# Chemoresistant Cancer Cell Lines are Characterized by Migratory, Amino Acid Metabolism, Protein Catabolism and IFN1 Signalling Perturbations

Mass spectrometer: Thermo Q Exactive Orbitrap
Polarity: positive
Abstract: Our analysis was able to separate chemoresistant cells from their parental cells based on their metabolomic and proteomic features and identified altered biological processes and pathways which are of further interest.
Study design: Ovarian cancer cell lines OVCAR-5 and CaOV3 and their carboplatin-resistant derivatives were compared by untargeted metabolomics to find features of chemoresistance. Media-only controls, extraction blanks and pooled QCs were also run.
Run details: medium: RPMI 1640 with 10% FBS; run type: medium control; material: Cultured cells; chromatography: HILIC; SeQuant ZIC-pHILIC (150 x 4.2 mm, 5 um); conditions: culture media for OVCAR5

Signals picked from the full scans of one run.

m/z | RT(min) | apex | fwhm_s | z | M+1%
324.110 | 10.74 | 6.0e6 | 13 | 1 | 26
263.196 | 10.74 | 4.7e6 | 12 | 1 | 17
132.143 | 10.74 | 4.6e6 | 6 | - | -
118.086 | 10.76 | 7.1e8 | 15 | 1 | 5
235.050 | 10.76 | 4.0e6 | 15 | - | -
132.064 | 10.76 | 3.8e6 | 14 | - | -
455.205 | 10.77 | 4.5e6 | 13 | - | -
118.100 | 10.79 | 6.5e6 | 4 | - | -
132.088 | 10.80 | 8.0e6 | 11 | - | -
132.122 | 10.80 | 4.6e6 | 9 | - | -
221.034 | 10.83 | 6.7e6 | 18 | 1 | 10
118.093 | 10.83 | 4.7e6 | 14 | - | -
121.072 | 10.91 | 4.9e7 | 9 | 1 | 3
104.053 | 11.00 | 7.6e6 | 4 | - | -
119.055 | 11.01 | 7.8e6 | 12 | - | -
139.050 | 11.03 | 4.5e6 | 15 | - | -
250.051 | 11.06 | 3.7e6 | 37 | - | -
361.146 | 11.10 | 1.1e7 | 15 | 1 | 15
150.058 | 11.12 | 8.2e8 | 14 | 1 | 5
133.032 | 11.12 | 1.1e8 | 15 | 1 | 5
253.007 | 11.12 | 2.9e7 | 19 | 1 | 9
156.072 | 11.12 | 1.8e7 | 14 | - | -
104.053 | 11.12 | 1.8e7 | 14 | 1 | 6
211.980 | 11.12 | 8.2e6 | 17 | - | -
213.978 | 11.12 | 3.8e6 | 17 | - | -
228.098 | 11.15 | 5.1e6 | 19 | 1 | 16
150.038 | 11.16 | 4.5e6 | 7 | - | -
415.776 | 11.24 | 5.2e6 | 67 | 1 | 11
212.095 | 11.26 | 2.6e8 | 81 | - | -
411.780 | 11.27 | 4.4e6 | 65 | - | -
204.134 | 11.29 | 1.1e7 | 16 | 1 | 11
192.138 | 11.29 | 1.0e7 | 62 | - | -
227.079 | 11.30 | 7.8e6 | 17 | 1 | 14
188.071 | 11.33 | 5.3e7 | 17 | 1 | 11
416.185 | 11.33 | 3.5e6 | 15 | - | -
205.097 | 11.35 | 1.3e8 | 17 | 1 | 13
218.128 | 11.35 | 2.1e7 | 17 | - | -
200.105 | 11.35 | 6.3e6 | 18 | - | -
224.128 | 11.35 | 3.9e6 | 72 | - | -
409.187 | 11.35 | 3.7e6 | 13 | 1 | 28
129.055 | 11.54 | 6.0e6 | 33 | - | -
147.065 | 11.54 | 6.0e6 | 33 | - | -
244.093 | 11.62 | 1.7e7 | 14 | 1 | 8
112.051 | 11.62 | 6.2e6 | 14 | - | -
487.178 | 11.62 | 3.6e6 | 11 | - | -
266.075 | 11.63 | 4.7e6 | 18 | - | -
182.048 | 11.72 | 4.2e6 | 27 | - | -
148.097 | 11.74 | 2.5e7 | 15 | - | -
104.071 | 11.82 | 1.9e7 | 15 | 1 | 5
267.059 | 11.85 | 6.3e6 | 15 | 1 | 12
234.077 | 11.91 | 2.4e7 | 18 | - | -
130.086 | 11.92 | 7.2e6 | 15 | 1 | 7
214.091 | 12.01 | 1.2e7 | 80 | - | -
118.100 | 12.07 | 5.0e6 | 8 | - | -
118.079 | 12.07 | 3.7e6 | 11 | - | -
118.086 | 12.10 | 8.1e8 | 15 | 1 | 6
124.100 | 12.10 | 2.6e7 | 15 | - | -
213.099 | 12.10 | 2.0e7 | 80 | - | -
329.174 | 12.13 | 8.9e6 | 17 | - | -
118.071 | 12.13 | 4.5e6 | 8 | - | -
170.092 | 12.19 | 2.1e7 | 26 | - | -
189.123 | 12.19 | 3.8e6 | 14 | - | -
116.054 | 12.22 | 4.7e6 | 5 | - | -
224.128 | 12.25 | 4.0e6 | 138 | - | -
116.106 | 12.28 | 4.8e6 | 7 | - | -
116.077 | 12.31 | 2.7e7 | 11 | - | -
327.158 | 12.31 | 2.5e7 | 18 | 1 | 14
116.062 | 12.33 | 1.7e7 | 5 | - | -
116.054 | 12.33 | 1.6e7 | 6 | - | -
116.064 | 12.38 | 1.8e7 | 10 | - | -
117.068 | 12.39 | 1.1e7 | 16 | - | -
221.017 | 12.39 | 6.0e6 | 16 | - | -
342.238 | 12.39 | 5.4e6 | 16 | 1 | 21
116.071 | 12.41 | 2.9e9 | 16 | 1 | 6
122.085 | 12.41 | 7.8e7 | 15 | - | -
231.134 | 12.41 | 4.4e7 | 12 | 1 | 12
219.019 | 12.41 | 1.2e7 | 16 | - | -
138.053 | 12.41 | 9.7e6 | 13 | - | -
116.082 | 12.44 | 1.6e7 | 6 | 1 | 9
116.088 | 12.44 | 1.1e7 | 8 | - | -
116.102 | 12.44 | 8.1e6 | 12 | - | -
116.059 | 12.48 | 1.7e7 | 13 | - | -
158.092 | 12.53 | 9.6e6 | 14 | - | -
116.040 | 12.53 | 4.4e6 | 7 | - | -
233.124 | 12.62 | 3.3e7 | 15 | 1 | 9
129.055 | 12.62 | 5.5e6 | 15 | - | -
147.065 | 12.62 | 5.5e6 | 13 | 1 | 8
160.133 | 12.63 | 3.7e6 | 13 | 1 | 10
146.118 | 12.68 | 6.6e6 | 15 | 1 | 9
162.113 | 12.72 | 1.1e8 | 15 | 1 | 8
170.092 | 12.77 | 5.0e7 | 18 | 1 | 8
204.063 | 12.80 | 5.2e6 | 17 | - | -
144.102 | 12.80 | 4.4e6 | 15 | - | -
146.081 | 12.84 | 1.6e7 | 14 | 1 | 7
182.081 | 12.86 | 3.3e8 | 17 | 1 | 10
165.055 | 12.86 | 3.4e7 | 18 | - | -
123.044 | 12.86 | 8.9e6 | 18 | - | -
119.049 | 12.86 | 5.5e6 | 15 | 1 | 10
147.044 | 12.86 | 4.4e6 | 18 | - | -
136.076 | 12.87 | 2.7e7 | 17 | 1 | 9
192.108 | 12.87 | 9.2e6 | 16 | - | -
363.155 | 12.87 | 4.5e6 | 15 | 1 | 21
393.169 | 12.90 | 8.4e6 | 17 | - | -
175.058 | 12.92 | 1.1e7 | 18 | - | -
188.035 | 12.92 | 5.3e6 | 14 | - | -
148.043 | 12.97 | 3.0e8 | 14 | - | -
150.039 | 13.00 | 1.4e7 | 14 | 1 | 7
202.082 | 13.00 | 3.5e6 | 16 | - | -
149.046 | 13.01 | 1.5e7 | 14 | - | -
250.051 | 13.03 | 3.6e6 | 38 | - | -
175.108 | 13.04 | 2.6e7 | 22 | - | -
144.994 | 13.22 | 3.4e6 | 98 | - | -
148.097 | 13.24 | 8.0e6 | 25 | 1 | 10
309.129 | 13.25 | 1.5e7 | 28 | - | -
144.992 | 13.25 | 3.8e6 | 86 | - | -
121.966 | 13.27 | 5.6e6 | 97 | - | -
149.027 | 13.30 | 3.6e6 | 14 | - | -
188.035 | 13.31 | 7.5e6 | 15 | - | -
166.053 | 13.33 | 1.0e8 | 15 | - | -
168.049 | 13.34 | 4.9e6 | 16 | - | -
167.057 | 13.37 | 6.1e6 | 15 | - | -
172.067 | 13.37 | 4.5e6 | 14 | - | -
188.103 | 13.39 | 4.0e6 | 15 | - | -
282.118 | 13.47 | 6.4e6 | 15 | 1 | 11
219.027 | 13.47 | 5.5e6 | 22 | - | -
127.039 | 13.47 | 4.8e6 | 22 | - | -
104.071 | 13.48 | 1.6e7 | 17 | 1 | 5
386.146 | 13.48 | 3.9e6 | 25 | 1 | 19
145.050 | 13.56 | 9.0e6 | 21 | - | -
414.140 | 13.56 | 7.8e6 | 32 | - | -
244.079 | 13.56 | 4.5e6 | 19 | - | -
212.095 | 13.57 | 3.5e8 | 38 | 1 | 7
203.053 | 13.57 | 2.1e8 | 20 | 1 | 7
180.087 | 13.57 | 3.1e7 | 22 | - | -
198.097 | 13.57 | 2.6e7 | 23 | 1 | 6
247.140 | 13.57 | 1.2e7 | 14 | 1 | 10
383.116 | 13.57 | 7.5e6 | 18 | 1 | 17
234.077 | 13.62 | 2.5e7 | 76 | 1 | 8
294.118 | 13.65 | 7.8e6 | 12 | 1 | 13
205.068 | 13.82 | 1.6e8 | 18 | 1 | 7
258.110 | 13.82 | 8.0e7 | 15 | 1 | 10
200.113 | 13.82 | 9.0e6 | 14 | - | -
280.092 | 13.82 | 5.6e6 | 15 | - | -
168.077 | 13.85 | 5.1e6 | 15 | - | -
183.086 | 13.88 | 3.8e7 | 14 | - | -
387.147 | 13.88 | 8.4e6 | 13 | 1 | 13
165.076 | 13.88 | 5.7e6 | 15 | 1 | 6
416.156 | 13.88 | 5.5e6 | 20 | - | -
318.129 | 13.91 | 5.7e6 | 16 | - | -
130.967 | 13.92 | 4.0e6 | 97 | - | -
291.118 | 13.94 | 4.7e6 | 13 | 1 | 18
309.129 | 13.95 | 2.1e8 | 14 | 1 | 12
386.146 | 13.95 | 5.4e6 | 15 | - | -
331.111 | 13.97 | 1.8e7 | 14 | 1 | 16
174.087 | 14.09 | 6.4e6 | 21 | 1 | 9
202.069 | 14.13 | 4.3e6 | 13 | - | -
343.153 | 14.19 | 1.3e7 | 12 | 1 | 13
340.259 | 14.21 | 1.0e8 | 193 | 2 | 42
132.066 | 14.22 | 1.1e9 | 13 | 1 | 6
203.053 | 14.22 | 4.4e7 | 35 | 1 | 7
114.055 | 14.22 | 6.6e6 | 25 | - | -
133.063 | 14.24 | 3.6e6 | 25 | - | -
86.060 | 14.25 | 8.0e6 | 24 | - | -
132.053 | 14.25 | 4.8e6 | 11 | - | -
383.116 | 14.25 | 4.5e6 | 35 | - | -
132.050 | 14.27 | 7.5e6 | 6 | - | -
132.046 | 14.30 | 3.7e6 | 12 | - | -
132.084 | 14.32 | 1.9e7 | 6 | - | -
286.151 | 14.32 | 8.0e6 | 16 | 1 | 14
148.060 | 14.32 | 5.7e6 | 16 | - | -
132.092 | 14.33 | 8.9e6 | 6 | - | -
90.055 | 14.33 | 4.4e6 | 8 | - | -
132.075 | 14.36 | 1.1e9 | 14 | 1 | 5
133.074 | 14.36 | 1.2e7 | 13 | - | -
132.084 | 14.41 | 1.7e7 | 9 | - | -
132.056 | 14.41 | 1.4e7 | 18 | - | -
132.089 | 14.41 | 1.1e7 | 4 | - | -
132.049 | 14.41 | 7.0e6 | 4 | - | -
132.096 | 14.42 | 5.2e6 | 9 | - | -
129.066 | 14.45 | 1.2e8 | 13 | 1 | 6
132.086 | 14.47 | 7.7e6 | 12 | - | -
132.056 | 14.50 | 7.4e6 | 9 | - | -
268.103 | 14.51 | 4.8e6 | 18 | 1 | 11
148.043 | 14.53 | 5.0e7 | 13 | 1 | 6
259.025 | 14.53 | 1.0e7 | 13 | 1 | 11
386.146 | 14.54 | 5.0e6 | 27 | 1 | 16
102.055 | 14.56 | 1.6e7 | 13 | 1 | 6
120.066 | 14.57 | 2.4e8 | 14 | 1 | 5
125.076 | 14.57 | 9.5e6 | 13 | - | -
295.113 | 14.57 | 5.9e6 | 16 | - | -
156.077 | 14.59 | 1.6e8 | 19 | 1 | 7
110.071 | 14.59 | 8.1e6 | 21 | 1 | 7
132.102 | 14.62 | 6.8e6 | 15 | 1 | 8
90.055 | 14.66 | 3.4e7 | 11 | 1 | 4
94.062 | 14.68 | 7.8e6 | 11 | - | -
194.102 | 14.68 | 3.8e6 | 14 | - | -
198.097 | 14.70 | 4.9e7 | 30 | 1 | 7
180.087 | 14.70 | 1.1e7 | 31 | 1 | 8
267.097 | 14.74 | 6.1e6 | 13 | - | -
242.077 | 14.77 | 1.8e7 | 15 | 1 | 10
146.093 | 14.77 | 1.7e7 | 12 | - | -
147.099 | 14.80 | 6.4e6 | 8 | - | -
259.025 | 14.89 | 5.9e6 | 18 | - | -
147.032 | 14.91 | 6.9e6 | 11 | - | -
147.103 | 14.94 | 8.7e6 | 8 | - | -
147.067 | 14.95 | 1.8e7 | 19 | - | -
130.042 | 14.95 | 5.9e6 | 20 | - | -
171.077 | 14.97 | 1.3e7 | 21 | 1 | 11
250.024 | 14.97 | 3.6e6 | 16 | - | -
147.123 | 14.98 | 9.1e6 | 12 | - | -
130.058 | 14.98 | 8.9e6 | 20 | - | -
147.050 | 14.98 | 6.4e6 | 11 | - | -
130.063 | 14.98 | 3.6e6 | 6 | - | -
130.089 | 14.98 | 3.4e6 | 13 | - | -
147.076 | 15.03 | 3.0e9 | 20 | 1 | 6
130.050 | 15.03 | 1.1e9 | 20 | 1 | 6
148.073 | 15.03 | 2.4e7 | 21 | - | -
101.071 | 15.03 | 1.7e7 | 19 | - | -
293.145 | 15.03 | 1.3e7 | 12 | 1 | 11
148.060 | 15.04 | 6.5e7 | 27 | 1 | 6
102.055 | 15.04 | 8.0e6 | 22 | - | -
154.087 | 15.04 | 7.1e6 | 18 | - | -
315.127 | 15.04 | 4.5e6 | 15 | - | -
358.164 | 15.04 | 3.7e6 | 16 | - | -
147.092 | 15.09 | 1.0e7 | 6 | - | -
131.047 | 15.09 | 4.5e6 | 16 | - | -
169.058 | 15.10 | 2.1e7 | 21 | - | -
147.124 | 15.10 | 7.4e6 | 9 | - | -
130.034 | 15.10 | 4.5e6 | 7 | - | -
192.138 | 15.12 | 6.1e6 | 10 | - | -
147.026 | 15.12 | 3.5e6 | 5 | - | -
147.053 | 15.15 | 4.7e6 | 4 | - | -
203.053 | 15.20 | 5.3e6 | 8 | - | -
265.886 | 15.23 | 4.0e6 | 10 | 3 | 55
146.118 | 15.24 | 7.4e6 | 7 | - | -
398.325 | 15.24 | 6.0e6 | 14 | 2 | 50
276.119 | 15.26 | 1.3e7 | 11 | 1 | 12
130.159 | 15.27 | 1.3e7 | 9 | 1 | 9
227.114 | 15.30 | 6.6e6 | 12 | 1 | 8
88.039 | 15.30 | 4.1e6 | 5 | - | -
134.045 | 15.32 | 1.0e8 | 9 | 1 | 5
139.055 | 15.32 | 3.6e6 | 8 | - | -
155.043 | 15.35 | 8.3e6 | 7 | 1 | 5
116.034 | 15.35 | 7.2e6 | 9 | 1 | 5
118.123 | 15.35 | 4.6e6 | 6 | - | -
133.061 | 15.36 | 1.0e8 | 8 | 1 | 5
319.272 | 15.38 | 3.9e6 | 6 | 2 | 41
285.241 | 15.41 | 2.3e7 | 5 | 2 | 34
104.107 | 15.42 | 8.7e8 | 5 | 1 | 0
105.110 | 15.42 | 4.8e7 | 5 | 1 | 1
717.060 | 15.44 | 1.8e7 | 33 | 1 | 6
709.072 | 15.44 | 1.7e7 | 33 | 1 | 10
1198.086 | 15.44 | 3.5e6 | 13 | 1 | 23
713.066 | 15.45 | 4.0e7 | 33 | 1 | 9
711.069 | 15.45 | 3.4e7 | 33 | 1 | 10
1194.092 | 15.45 | 5.0e6 | 13 | 1 | 23
707.075 | 15.45 | 4.0e6 | 33 | 1 | 12
1192.094 | 15.47 | 4.3e6 | 14 | 1 | 28
133.061 | 15.64 | 8.2e6 | 6 | 1 | 5
134.045 | 15.64 | 3.6e6 | 6 | - | -
177.062 | 15.65 | 1.1e7 | 5 | 1 | 3
147.076 | 15.67 | 7.8e7 | 12 | 1 | 6
130.050 | 15.67 | 3.2e7 | 11 | 1 | 5
159.076 | 15.67 | 2.8e7 | 11 | 1 | 6
199.044 | 15.67 | 5.5e6 | 10 | - | -
203.053 | 15.67 | 3.8e6 | 21 | 1 | 11
176.103 | 15.68 | 9.1e7 | 11 | 1 | 7
170.092 | 15.71 | 4.1e6 | 22 | - | -
198.085 | 15.73 | 1.2e7 | 10 | 1 | 9
110.071 | 15.73 | 4.8e6 | 21 | 1 | 7
118.061 | 15.76 | 1.1e7 | 13 | 1 | 6
106.086 | 15.77 | 4.1e6 | 29 | - | -
156.077 | 15.79 | 1.1e8 | 21 | 1 | 7
106.050 | 15.80 | 9.8e7 | 13 | 1 | 4
212.095 | 15.82 | 1.0e8 | 23 | 1 | 8
150.014 | 15.85 | 4.8e6 | 16 | - | -
234.077 | 15.86 | 9.5e6 | 16 | 1 | 8
341.262 | 15.89 | 1.0e7 | 28 | - | -
161.128 | 15.89 | 3.6e6 | 15 | - | -
194.102 | 15.93 | 5.9e6 | 20 | - | -
340.259 | 15.94 | 1.0e8 | 331 | 2 | 43
227.175 | 15.94 | 4.7e7 | 301 | 1 | 13
118.086 | 15.96 | 7.6e6 | 348 | - | -
98.984 | 16.12 | 3.9e6 | 13 | - | -
196.961 | 16.12 | 3.4e6 | 13 | - | -
144.987 | 16.14 | 6.7e6 | 13 | - | -
413.778 | 16.20 | 3.6e6 | 44 | - | -
144.982 | 16.26 | 4.0e8 | 286 | - | -
146.980 | 16.26 | 1.8e8 | 286 | - | -
403.084 | 16.33 | 5.1e6 | 14 | 1 | 15
241.031 | 16.35 | 6.7e7 | 14 | 1 | 9
310.113 | 16.37 | 6.9e6 | 11 | - | -
337.172 | 16.93 | 1.9e8 | 15 | 1 | 13
295.150 | 16.99 | 1.1e7 | 17 | - | -
680.514 | 17.20 | 5.2e6 | 298 | - | -
156.077 | 17.23 | 3.4e7 | 139 | - | -
203.053 | 17.25 | 3.4e7 | 15 | 1 | 6
198.097 | 17.25 | 5.3e6 | 13 | - | -
244.079 | 17.25 | 4.6e6 | 15 | - | -
383.116 | 17.25 | 4.0e6 | 13 | 1 | 16
315.152 | 17.32 | 4.6e6 | 15 | 1 | 11
237.911 | 17.43 | 1.6e7 | 276 | - | -
304.161 | 17.76 | 1.5e7 | 14 | 1 | 13
234.919 | 17.76 | 4.5e6 | 254 | - | -
194.102 | 17.79 | 1.7e7 | 39 | - | -
322.847 | 17.79 | 1.6e7 | 225 | - | -
176.092 | 17.79 | 5.5e6 | 32 | 1 | 10
145.985 | 17.81 | 1.8e7 | 285 | - | -
233.915 | 18.01 | 7.8e7 | 275 | - | -
235.913 | 18.01 | 6.9e7 | 276 | - | -
324.845 | 18.01 | 2.0e7 | 225 | - | -
454.347 | 18.01 | 1.3e7 | 317 | - | -
326.844 | 18.01 | 9.2e6 | 224 | - | -
236.917 | 18.11 | 3.9e6 | 254 | - | -
147.984 | 18.25 | 8.7e6 | 282 | - | -
103.955 | 18.31 | 2.1e7 | 286 | - | -
105.954 | 18.39 | 1.0e7 | 280 | - | -
145.979 | 18.49 | 3.4e6 | 266 | - | -
215.016 | 18.69 | 2.1e7 | 6 | 1 | 8
679.511 | 18.77 | 1.1e7 | 309 | - | -
144.987 | 18.78 | 5.1e6 | 9 | - | -
214.091 | 18.78 | 3.7e6 | 31 | - | -
210.061 | 18.80 | 2.5e7 | 15 | - | -
192.888 | 18.80 | 4.7e6 | 248 | - | -
144.992 | 18.80 | 3.9e6 | 185 | - | -
144.994 | 18.89 | 3.7e6 | 267 | - | -
453.344 | 18.90 | 4.8e7 | 327 | - | -
194.886 | 18.90 | 4.2e6 | 264 | - | -
144.987 | 18.95 | 5.4e6 | 10 | - | -
215.016 | 19.01 | 1.2e7 | 12 | 1 | 8
470.370 | 19.07 | 1.0e7 | 300 | 1 | 30
156.077 | 19.10 | 1.6e7 | 61 | 1 | 8
144.987 | 19.18 | 5.1e6 | 11 | - | -
315.152 | 19.18 | 4.2e6 | 16 | - | -
373.233 | 19.38 | 1.2e7 | 340 | 1 | 22
121.966 | 19.88 | 7.0e6 | 344 | - | -
175.144 | 20.45 | 7.4e6 | 15 | - | -
203.150 | 20.57 | 2.1e7 | 18 | 1 | 8
189.160 | 20.80 | 2.4e7 | 13 | 1 | 10
133.097 | 21.15 | 1.3e8 | 14 | 1 | 6
116.071 | 21.15 | 6.0e7 | 14 | 1 | 6
265.187 | 21.15 | 4.1e6 | 9 | - | -
115.087 | 21.17 | 1.5e7 | 14 | 1 | 7
161.129 | 21.36 | 4.4e6 | 12 | 1 | 8
358.200 | 21.85 | 4.3e6 | 17 | - | -
147.113 | 21.87 | 1.3e8 | 14 | 1 | 7
130.086 | 21.87 | 2.7e7 | 14 | 1 | 7
175.107 | 23.01 | 4.6e6 | 19 | - | -
175.094 | 23.09 | 4.4e6 | 17 | - | -
349.230 | 23.11 | 8.4e6 | 19 | - | -
175.119 | 23.12 | 7.8e8 | 26 | 1 | 6
219.109 | 23.12 | 1.6e7 | 22 | - | -
158.093 | 23.14 | 5.2e6 | 28 | - | -
177.124 | 23.17 | 3.8e6 | 26 | - | -
176.116 | 23.18 | 8.6e6 | 28 | - | -
175.135 | 23.18 | 5.4e6 | 29 | - | -
175.132 | 23.18 | 5.0e6 | 28 | - | -
185.127 | 23.18 | 4.5e6 | 24 | - | -
175.098 | 23.18 | 4.1e6 | 11 | - | -
386.206 | 23.20 | 7.7e6 | 29 | 1 | 19
326.844 | 27.00 | 7.0e6 | 31 | 1 | 6
413.778 | 27.00 | 6.4e6 | 6 | 1 | 11
130.967 | 27.02 | 1.5e7 | 10 | 1 | 4
212.095 | 27.05 | 1.5e8 | 176 | 1 | 8
176.962 | 27.07 | 4.0e6 | 7 | - | -
276.196 | 27.17 | 1.1e7 | 25 | 1 | 20
288.253 | 27.17 | 1.1e7 | 24 | 1 | 18
279.159 | 27.17 | 5.4e6 | 8 | 1 | 20
340.259 | 27.34 | 2.9e8 | 46 | - | -
272.233 | 27.37 | 4.4e6 | 42 | - | -
227.175 | 27.42 | 2.7e8 | 41 | 1 | 13
400.244 | 27.42 | 4.4e6 | 42 | - | -
383.217 | 27.42 | 3.6e6 | 40 | - | -
471.373 | 27.48 | 6.1e7 | 35 | 1 | 18
475.325 | 27.49 | 4.1e6 | 26 | - | -
453.343 | 27.52 | 5.7e8 | 36 | 1 | 27
470.370 | 27.52 | 2.1e8 | 35 | - | -
681.517 | 27.52 | 2.6e7 | 31 | 1 | 17
679.511 | 27.54 | 2.5e8 | 32 | - | -
697.540 | 27.54 | 2.8e7 | 30 | 1 | 23
724.569 | 27.54 | 3.8e6 | 25 | - | -
498.401 | 27.57 | 6.3e6 | 37 | - | -
680.514 | 27.58 | 1.0e8 | 34 | - | -
696.537 | 27.58 | 6.5e7 | 31 | - | -
453.845 | 27.60 | 1.3e7 | 37 | - | -
701.493 | 27.60 | 8.2e6 | 20 | - | -
340.761 | 27.61 | 1.2e8 | 45 | - | -
341.764 | 27.66 | 5.0e6 | 46 | 2 | 22
341.262 | 27.78 | 2.7e7 | 45 | - | -
144.963 | 28.22 | 3.8e6 | 5 | - | -
144.966 | 28.37 | 3.6e6 | 14 | - | -
145.002 | 28.39 | 4.5e6 | 7 | - | -
144.960 | 28.40 | 3.8e6 | 7 | - | -
144.966 | 28.54 | 4.5e6 | 8 | - | -
330.124 | 28.63 | 7.4e6 | 79 | - | -
332.122 | 28.66 | 3.5e6 | 67 | - | -
146.964 | 28.68 | 3.4e6 | 22 | - | -
145.031 | 28.79 | 4.2e6 | 36 | - | -
144.991 | 28.80 | 1.9e7 | 99 | - | -
145.001 | 28.80 | 1.1e7 | 4 | - | -
